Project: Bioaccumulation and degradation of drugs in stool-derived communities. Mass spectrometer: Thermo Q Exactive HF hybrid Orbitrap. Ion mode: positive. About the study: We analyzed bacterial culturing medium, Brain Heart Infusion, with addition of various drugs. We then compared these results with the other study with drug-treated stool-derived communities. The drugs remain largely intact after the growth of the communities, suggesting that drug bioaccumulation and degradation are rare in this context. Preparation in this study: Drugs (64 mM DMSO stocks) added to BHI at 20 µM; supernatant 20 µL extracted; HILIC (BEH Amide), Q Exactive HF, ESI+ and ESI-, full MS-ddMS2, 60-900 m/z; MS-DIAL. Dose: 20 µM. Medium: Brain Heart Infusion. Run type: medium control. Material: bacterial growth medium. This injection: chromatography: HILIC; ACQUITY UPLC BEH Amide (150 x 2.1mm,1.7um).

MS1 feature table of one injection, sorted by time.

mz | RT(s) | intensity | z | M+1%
269.132 | 116 | 4.1e5 | - | -
216.123 | 116 | 3.7e5 | - | -
84.045 | 116 | 3.7e5 | - | -
192.113 | 116 | 3.5e5 | - | -
234.134 | 116 | 3.4e5 | - | -
138.091 | 116 | 4.5e6 | 1 | 8
473.276 | 116 | 3.8e6 | 1 | 29
205.064 | 116 | 1.7e6 | - | -
366.202 | 116 | 9.3e5 | - | -
287.171 | 116 | 9.0e5 | - | -
60.058 | 116 | 7.4e5 | - | -
115.087 | 116 | 6.6e5 | - | -
144.102 | 116 | 5.7e5 | - | -
146.129 | 116 | 5.2e5 | - | -
641.330 | 116 | 4.9e5 | - | -
125.071 | 117 | 4.4e6 | 1 | 7
303.170 | 117 | 2.3e6 | 1 | 21
544.241 | 117 | 2.2e6 | 1 | 32
262.098 | 117 | 2.0e6 | 1 | 18
264.134 | 117 | 1.8e6 | 1 | 14
221.103 | 117 | 1.6e6 | - | -
392.255 | 117 | 1.5e6 | 1 | 21
604.334 | 117 | 1.4e6 | 1 | 27
475.293 | 117 | 1.3e6 | 1 | 24
242.186 | 117 | 1.3e6 | - | -
295.129 | 117 | 1.2e6 | - | -
194.129 | 117 | 7.0e5 | - | -
230.187 | 117 | 6.2e5 | - | -
114.055 | 117 | 6.1e5 | - | -
193.097 | 117 | 5.3e5 | - | -
573.304 | 117 | 5.2e5 | - | -
443.323 | 117 | 5.1e5 | - | -
228.134 | 117 | 4.9e5 | - | -
574.287 | 117 | 4.7e5 | - | -
428.251 | 117 | 4.2e5 | - | -
588.376 | 117 | 4.1e5 | - | -
259.144 | 117 | 3.9e5 | - | -
188.071 | 117 | 3.7e5 | - | -
358.198 | 117 | 3.5e5 | - | -
338.183 | 117 | 3.5e5 | - | -
374.183 | 117 | 3.4e5 | - | -
203.103 | 117 | 2.8e6 | 1 | 10
70.066 | 117 | 1.8e6 | - | -
151.087 | 117 | 9.7e5 | - | -
572.366 | 117 | 5.9e5 | - | -
248.140 | 117 | 5.3e5 | - | -
318.218 | 117 | 5.2e5 | - | -
150.066 | 117 | 4.8e5 | - | -
245.129 | 117 | 4.8e5 | - | -
342.181 | 117 | 3.9e5 | - | -
631.251 | 117 | 3.5e5 | - | -
90.055 | 118 | 2.9e6 | - | -
175.087 | 118 | 2.2e6 | - | -
172.108 | 118 | 2.0e6 | - | -
60.064 | 118 | 1.9e6 | - | -
239.175 | 118 | 1.7e6 | - | -
283.129 | 118 | 8.3e5 | - | -
184.097 | 118 | 7.6e5 | - | -
259.104 | 118 | 5.4e5 | - | -
208.156 | 118 | 5.0e5 | - | -
248.161 | 118 | 4.6e5 | - | -
275.160 | 118 | 4.3e5 | - | -
225.085 | 118 | 3.7e5 | - | -
257.150 | 118 | 3.5e5 | - | -
90.092 | 118 | 4.7e6 | 1 | 5
211.119 | 118 | 1.4e6 | - | -
117.102 | 118 | 9.6e5 | - | -
177.139 | 118 | 5.7e5 | - | -
390.176 | 118 | 4.6e5 | - | -
313.155 | 118 | 1.3e6 | 1 | 21
298.115 | 118 | 1.0e6 | - | -
215.049 | 118 | 8.9e5 | - | -
147.055 | 118 | 7.5e5 | - | -
213.160 | 118 | 4.4e5 | - | -
246.134 | 118 | 4.0e5 | - | -
75.069 | 118 | 3.9e5 | - | -
184.083 | 118 | 3.4e5 | - | -
169.097 | 119 | 4.5e6 | 1 | 7
127.073 | 119 | 3.0e6 | - | -
305.207 | 119 | 2.7e6 | 1 | 11
200.092 | 119 | 2.3e6 | - | -
402.308 | 119 | 2.2e6 | 1 | 20
109.076 | 119 | 1.8e6 | - | -
552.376 | 119 | 1.1e6 | 1 | 34
303.134 | 119 | 1.1e6 | - | -
138.103 | 119 | 9.7e5 | - | -
473.345 | 119 | 9.0e5 | - | -
376.210 | 119 | 7.8e5 | - | -
554.330 | 119 | 7.2e5 | - | -
160.133 | 119 | 5.6e5 | - | -
280.996 | 119 | 4.2e5 | - | -
309.203 | 119 | 4.0e5 | - | -
512.287 | 119 | 3.7e5 | - | -
366.237 | 119 | 3.4e5 | - | -
131.095 | 119 | 2.7e6 | - | -
441.307 | 119 | 2.0e6 | 1 | 22
594.397 | 119 | 1.9e6 | 1 | 33
299.197 | 119 | 1.5e6 | 1 | 15
110.072 | 119 | 8.9e5 | - | -
221.092 | 119 | 8.3e5 | - | -
351.075 | 119 | 8.2e5 | - | -
626.368 | 119 | 8.0e5 | 1 | 36
231.145 | 119 | 5.8e5 | - | -
291.116 | 119 | 4.7e5 | - | -
252.269 | 119 | 4.0e5 | - | -
130.514 | 119 | 3.6e5 | - | -
746.420 | 120 | 4.6e6 | 1 | 42
252.147 | 120 | 2.9e6 | - | -
62.787 | 120 | 2.7e6 | - | -
264.171 | 120 | 2.7e6 | 1 | 13
62.788 | 120 | 2.0e6 | - | -
370.209 | 120 | 2.0e6 | 1 | 19
169.061 | 120 | 1.6e6 | - | -
186.087 | 120 | 1.6e6 | - | -
100.051 | 120 | 1.2e6 | - | -
625.367 | 120 | 1.0e6 | - | -
273.132 | 120 | 5.8e5 | - | -
839.523 | 120 | 5.3e5 | - | -
189.102 | 120 | 4.1e5 | - | -
63.038 | 120 | 3.9e5 | - | -
158.154 | 120 | 3.7e5 | - | -
172.072 | 120 | 3.7e5 | - | -
137.141 | 120 | 3.5e5 | - | -
518.259 | 120 | 1.7e6 | 1 | 30
196.097 | 120 | 1.3e6 | - | -
273.160 | 120 | 1.2e6 | - | -
333.181 | 120 | 1.1e6 | - | -
99.056 | 120 | 9.3e5 | - | -
252.169 | 120 | 8.6e5 | - | -
116.107 | 120 | 7.3e5 | - | -
128.071 | 120 | 6.2e5 | - | -
81.045 | 120 | 6.0e5 | - | -
198.160 | 120 | 5.3e5 | - | -
550.196 | 120 | 4.9e5 | - | -
871.492 | 120 | 4.6e5 | 1 | 69
124.067 | 120 | 4.5e5 | - | -
215.103 | 120 | 4.3e5 | - | -
219.124 | 120 | 4.3e5 | - | -
282.134 | 120 | 3.9e5 | - | -
237.123 | 121 | 4.1e6 | 1 | 15
247.119 | 121 | 1.6e6 | - | -
671.413 | 121 | 7.3e5 | 1 | 42
534.232 | 121 | 7.0e5 | - | -
588.433 | 121 | 6.7e5 | - | -
221.128 | 121 | 5.8e5 | - | -
429.308 | 121 | 5.3e5 | - | -
572.345 | 121 | 4.7e5 | - | -
390.224 | 121 | 4.2e5 | - | -
199.119 | 121 | 4.2e5 | - | -
541.335 | 121 | 4.1e5 | - | -
285.124 | 121 | 3.6e5 | - | -
96.045 | 121 | 3.3e5 | - | -
139.087 | 121 | 4.5e6 | 1 | 9
740.456 | 121 | 3.6e6 | 1 | 45
200.103 | 121 | 2.8e6 | - | -
239.139 | 121 | 1.4e6 | - | -
627.317 | 121 | 1.3e6 | 1 | 27
310.187 | 121 | 7.5e5 | - | -
120.066 | 121 | 6.1e5 | - | -
134.118 | 121 | 5.1e5 | - | -
217.129 | 121 | 4.9e5 | - | -
271.144 | 121 | 4.1e5 | - | -
283.165 | 121 | 3.6e5 | - | -
470.261 | 121 | 3.4e5 | - | -
223.094 | 121 | 4.7e6 | - | -
419.215 | 121 | 2.9e6 | 1 | 21
163.123 | 121 | 1.3e6 | - | -
127.087 | 121 | 1.1e6 | - | -
366.225 | 121 | 5.9e5 | - | -
165.114 | 121 | 5.6e5 | - | -
113.048 | 121 | 5.4e5 | - | -
453.282 | 121 | 4.2e5 | - | -
329.255 | 121 | 3.7e5 | - | -
303.239 | 122 | 2.7e6 | 1 | 16
216.098 | 122 | 2.5e6 | 1 | 7
452.251 | 122 | 2.2e6 | 1 | 26
61.296 | 122 | 2.0e6 | - | -
362.194 | 122 | 1.5e6 | - | -
61.297 | 122 | 1.4e6 | - | -
374.171 | 122 | 1.4e6 | 1 | 18
328.166 | 122 | 1.1e6 | 1 | 20
246.183 | 122 | 1.1e6 | - | -
287.142 | 122 | 9.7e5 | - | -
531.329 | 122 | 8.9e5 | 1 | 27
561.313 | 122 | 7.9e5 | 1 | 38
408.249 | 122 | 6.0e5 | - | -
207.113 | 122 | 5.8e5 | - | -
717.456 | 122 | 5.7e5 | - | -
345.111 | 122 | 5.7e5 | - | -
240.102 | 122 | 5.6e5 | - | -
199.071 | 122 | 5.4e5 | - | -
152.071 | 122 | 4.8e5 | - | -
434.276 | 122 | 3.8e5 | - | -
283.142 | 122 | 3.7e5 | - | -
289.223 | 122 | 3.6e5 | - | -
118.317 | 122 | 3.6e5 | - | -
417.250 | 122 | 3.4e5 | - | -
148.060 | 122 | 3.4e5 | - | -
228.171 | 122 | 1.4e6 | - | -
327.239 | 122 | 8.0e5 | - | -
